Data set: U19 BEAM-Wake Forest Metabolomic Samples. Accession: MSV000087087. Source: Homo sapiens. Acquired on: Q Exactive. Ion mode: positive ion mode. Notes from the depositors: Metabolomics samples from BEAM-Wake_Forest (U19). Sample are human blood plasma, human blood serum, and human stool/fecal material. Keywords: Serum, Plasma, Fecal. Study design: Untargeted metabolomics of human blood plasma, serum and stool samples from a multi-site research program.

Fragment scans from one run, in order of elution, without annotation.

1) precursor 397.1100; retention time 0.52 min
[
120.081 -> 259
131.049 -> 20
164.930 -> 27
166.086 -> 219
167.090 -> 22
210.050 -> 999
211.053 -> 90
]

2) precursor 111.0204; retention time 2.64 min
[
78.999 -> 46
87.004 -> 72
88.004 -> 999
89.002 -> 436
97.010 -> 314
98.007 -> 128
]

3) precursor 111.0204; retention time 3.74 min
[
78.999 -> 52
87.004 -> 79
88.004 -> 999
89.002 -> 456
97.010 -> 339
98.007 -> 126
]

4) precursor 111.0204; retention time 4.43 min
[
78.999 -> 52
79.997 -> 20
87.004 -> 60
88.004 -> 999
89.002 -> 420
97.010 -> 245
98.007 -> 102
]

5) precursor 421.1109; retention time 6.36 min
[
62.982 -> 23
67.055 -> 35
69.070 -> 48
71.086 -> 27
80.948 -> 36
83.085 -> 47
90.977 -> 999
92.008 -> 23
93.070 -> 53
95.085 -> 45
97.065 -> 30
99.044 -> 27
103.901 -> 26
109.101 -> 26
111.081 -> 36
123.080 -> 29
134.073 -> 23
272.805 -> 28
273.180 -> 104
353.265 -> 145
]

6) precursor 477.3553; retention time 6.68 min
[
55.055 -> 68
57.070 -> 69
67.055 -> 60
69.070 -> 76
71.086 -> 51
81.070 -> 75
86.048 -> 52
90.977 -> 60
95.086 -> 138
97.065 -> 55
97.934 -> 50
119.086 -> 59
127.112 -> 57
158.043 -> 57
187.145 -> 52
203.067 -> 61
235.107 -> 56
313.274 -> 77
477.356 -> 999
]

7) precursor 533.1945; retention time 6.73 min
[
57.070 -> 56
105.070 -> 34
133.065 -> 30
133.102 -> 47
136.022 -> 24
147.081 -> 46
147.117 -> 46
160.088 -> 21
161.096 -> 999
162.100 -> 99
164.017 -> 36
175.112 -> 340
176.115 -> 41
231.174 -> 873
232.178 -> 137
339.251 -> 49
382.184 -> 787
383.187 -> 225
]

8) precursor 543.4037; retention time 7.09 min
[
55.055 -> 48
57.070 -> 42
67.055 -> 65
69.070 -> 54
71.086 -> 57
81.070 -> 109
83.086 -> 85
90.977 -> 47
95.086 -> 75
97.101 -> 73
101.060 -> 95
109.102 -> 52
110.104 -> 50
111.044 -> 91
121.101 -> 59
129.055 -> 94
133.102 -> 97
135.117 -> 41
319.808 -> 40
340.678 -> 38
405.763 -> 37
543.404 -> 999
]

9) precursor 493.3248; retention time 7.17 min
[
55.055 -> 67
57.070 -> 60
69.070 -> 127
81.070 -> 192
82.050 -> 66
83.086 -> 86
93.070 -> 92
93.859 -> 65
95.086 -> 217
97.101 -> 124
109.101 -> 81
121.102 -> 82
149.133 -> 98
161.133 -> 74
167.085 -> 100
203.862 -> 61
209.800 -> 66
258.771 -> 69
269.149 -> 92
413.324 -> 85
463.025 -> 70
493.325 -> 999
]

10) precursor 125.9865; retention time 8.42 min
[
56.965 -> 52
67.935 -> 126
84.045 -> 80
84.938 -> 31
84.960 -> 999
85.946 -> 81
102.948 -> 44
102.970 -> 107
103.956 -> 51
116.972 -> 24
]

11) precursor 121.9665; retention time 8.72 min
[
53.940 -> 33
56.965 -> 225
61.008 -> 51
61.040 -> 55
62.929 -> 161
70.013 -> 385
79.018 -> 999
88.023 -> 333
95.049 -> 43
95.060 -> 32
100.024 -> 74
103.956 -> 82
121.966 -> 222
]

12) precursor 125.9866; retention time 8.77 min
[
55.935 -> 55
56.965 -> 41
67.935 -> 119
80.050 -> 31
81.034 -> 29
82.065 -> 30
84.045 -> 33
84.938 -> 31
84.960 -> 999
85.946 -> 79
102.948 -> 47
102.970 -> 121
103.956 -> 43
108.045 -> 77
109.029 -> 22
116.972 -> 25
]
